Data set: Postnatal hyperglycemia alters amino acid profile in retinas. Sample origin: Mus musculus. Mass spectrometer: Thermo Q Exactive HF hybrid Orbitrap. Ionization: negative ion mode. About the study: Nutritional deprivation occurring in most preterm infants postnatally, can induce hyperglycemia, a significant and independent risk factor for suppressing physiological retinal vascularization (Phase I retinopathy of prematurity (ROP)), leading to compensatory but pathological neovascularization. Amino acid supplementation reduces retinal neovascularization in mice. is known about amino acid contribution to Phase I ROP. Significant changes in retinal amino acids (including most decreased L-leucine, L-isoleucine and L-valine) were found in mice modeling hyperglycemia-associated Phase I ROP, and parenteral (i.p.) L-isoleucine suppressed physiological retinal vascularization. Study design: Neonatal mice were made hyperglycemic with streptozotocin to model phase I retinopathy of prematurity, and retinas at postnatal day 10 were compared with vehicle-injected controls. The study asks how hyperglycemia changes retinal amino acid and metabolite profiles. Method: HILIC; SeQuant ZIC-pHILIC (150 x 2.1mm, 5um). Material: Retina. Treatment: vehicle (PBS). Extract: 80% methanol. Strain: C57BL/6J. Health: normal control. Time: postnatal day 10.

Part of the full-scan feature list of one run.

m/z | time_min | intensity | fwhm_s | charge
497.742 | 25.58 | 1.2e4 | 34 | -
116.936 | 25.60 | 8.7e4 | 17 | -
160.911 | 25.60 | 5.5e4 | 17 | -
172.916 | 25.62 | 6.3e4 | 48 | -
96.976 | 25.62 | 5.0e4 | 11 | -
139.944 | 25.62 | 4.1e4 | 8 | -
95.968 | 25.62 | 2.4e4 | 14 | -
674.642 | 25.62 | 2.4e4 | 28 | -
596.668 | 25.62 | 1.2e4 | 49 | -
93.018 | 25.64 | 5.2e4 | 9 | -
116.980 | 25.64 | 4.7e4 | 9 | -
91.005 | 25.64 | 2.3e4 | 15 | -
96.002 | 25.64 | 1.4e4 | 12 | -
140.005 | 25.67 | 2.1e4 | 10 | -
116.981 | 25.69 | 8.7e4 | 14 | -
91.039 | 25.76 | 2.7e4 | 48 | -
160.986 | 25.78 | 1.8e4 | 10 | -
96.976 | 25.80 | 6.0e4 | 11 | -
520.756 | 25.80 | 2.4e4 | 53 | -
496.711 | 25.83 | 2.8e4 | 52 | -
93.018 | 25.85 | 5.0e4 | 8 | -
414.765 | 25.85 | 2.9e4 | 53 | -
498.709 | 25.87 | 1.4e4 | 19 | -
422.797 | 25.87 | 1.4e4 | 15 | -
96.959 | 25.89 | 1.0e5 | 46 | -
162.939 | 25.89 | 1.2e4 | 26 | -
480.737 | 25.92 | 2.5e4 | 15 | -
398.791 | 25.92 | 2.4e4 | 17 | -
91.005 | 25.92 | 2.2e4 | 15 | -
442.781 | 25.92 | 1.6e4 | 17 | -
194.907 | 25.92 | 1.6e4 | 11 | -
504.782 | 25.92 | 1.4e4 | 15 | -
116.938 | 25.96 | 1.2e4 | 18 | -
404.825 | 25.99 | 2.7e4 | 15 | -
94.996 | 25.99 | 2.1e4 | 19 | -
344.823 | 25.99 | 1.3e4 | 15 | -
342.825 | 26.01 | 5.9e4 | 18 | -
464.763 | 26.01 | 2.5e4 | 12 | -
382.818 | 26.03 | 2.9e4 | 15 | -
94.963 | 26.03 | 2.4e4 | 19 | -
93.018 | 26.06 | 5.7e4 | 12 | -
304.869 | 26.06 | 3.5e4 | 18 | -
448.790 | 26.06 | 2.9e4 | 14 | -
326.851 | 26.08 | 6.7e4 | 18 | -
388.852 | 26.08 | 1.7e4 | 17 | -
328.849 | 26.08 | 1.2e4 | 14 | -
91.005 | 26.12 | 2.1e4 | 21 | -
178.933 | 26.15 | 6.5e4 | 35 | -
366.844 | 26.15 | 3.6e4 | 23 | -
238.888 | 26.15 | 2.7e4 | 32 | -
432.816 | 26.15 | 2.6e4 | 25 | -
310.877 | 26.22 | 7.6e4 | 48 | -
288.895 | 26.22 | 2.3e4 | 36 | -
278.881 | 26.22 | 1.6e4 | 47 | -
194.951 | 26.26 | 2.2e4 | 17 | -
93.018 | 26.29 | 5.3e4 | 23 | -
344.853 | 26.29 | 1.8e4 | 47 | -
372.878 | 26.29 | 1.3e4 | 43 | -
91.036 | 26.31 | 2.0e4 | 15 | -
94.963 | 26.31 | 1.5e4 | 8 | -
416.842 | 26.33 | 3.5e4 | 53 | -
94.996 | 26.33 | 2.4e4 | 28 | -
114.935 | 26.36 | 3.7e4 | 14 | -
456.834 | 26.38 | 1.2e4 | 44 | -
350.870 | 26.40 | 5.0e4 | 50 | -
96.976 | 26.45 | 7.2e4 | 94 | -
194.951 | 26.45 | 2.4e4 | 10 | -
154.946 | 26.47 | 3.4e4 | 33 | -
114.935 | 26.52 | 3.7e4 | 175 | -
194.951 | 26.61 | 2.9e4 | 19 | -
194.939 | 26.61 | 1.3e4 | 23 | -
93.018 | 26.68 | 4.7e4 | 17 | -
91.005 | 26.72 | 2.0e4 | 19 | -
94.963 | 26.81 | 2.4e4 | 24 | -
154.946 | 26.86 | 3.6e4 | 70 | -
93.018 | 26.98 | 5.0e4 | 6 | -
91.039 | 27.09 | 2.3e4 | 36 | -
94.996 | 27.09 | 2.3e4 | 37 | -
98.966 | 27.14 | 1.7e4 | 166 | -
93.018 | 27.25 | 5.0e4 | 7 | -
91.005 | 27.35 | 2.0e4 | 21 | -
94.963 | 27.39 | 2.3e4 | 68 | -
93.018 | 27.46 | 4.7e4 | 10 | -
91.039 | 27.60 | 2.7e4 | 83 | -
91.005 | 27.62 | 2.1e4 | 30 | -
194.939 | 27.69 | 1.7e4 | 134 | -
93.018 | 27.81 | 5.0e4 | 19 | -
154.946 | 27.81 | 3.5e4 | 79 | -
94.963 | 27.97 | 2.1e4 | 30 | -
91.005 | 27.97 | 2.0e4 | 29 | -
94.996 | 28.27 | 2.2e4 | 29 | -
91.037 | 28.27 | 2.1e4 | 40 | -
376.861 | 28.34 | 1.7e4 | 112 | -
93.018 | 28.52 | 5.9e4 | 14 | -
91.005 | 28.57 | 2.1e4 | 21 | -
91.039 | 28.61 | 2.9e4 | 28 | -
96.976 | 28.75 | 6.7e4 | 55 | -
94.996 | 28.77 | 2.1e4 | 8 | -
93.018 | 28.86 | 5.6e4 | 26 | -
94.996 | 28.93 | 2.2e4 | 25 | -
91.037 | 28.93 | 2.1e4 | 32 | -
92.024 | 29.00 | 3.4e4 | 11 | -
91.039 | 29.05 | 2.5e4 | 17 | -
92.024 | 29.19 | 3.4e4 | 18 | -
94.962 | 29.26 | 2.2e4 | 24 | -
91.039 | 29.28 | 2.9e4 | 22 | -
93.018 | 29.39 | 5.2e4 | 18 | -
91.036 | 29.49 | 2.1e4 | 18 | -
154.946 | 29.56 | 2.8e4 | 12 | -
107.035 | 29.56 | 1.7e4 | 7 | -
93.018 | 29.60 | 4.6e4 | 7 | -
93.018 | 29.81 | 5.2e4 | 6 | -
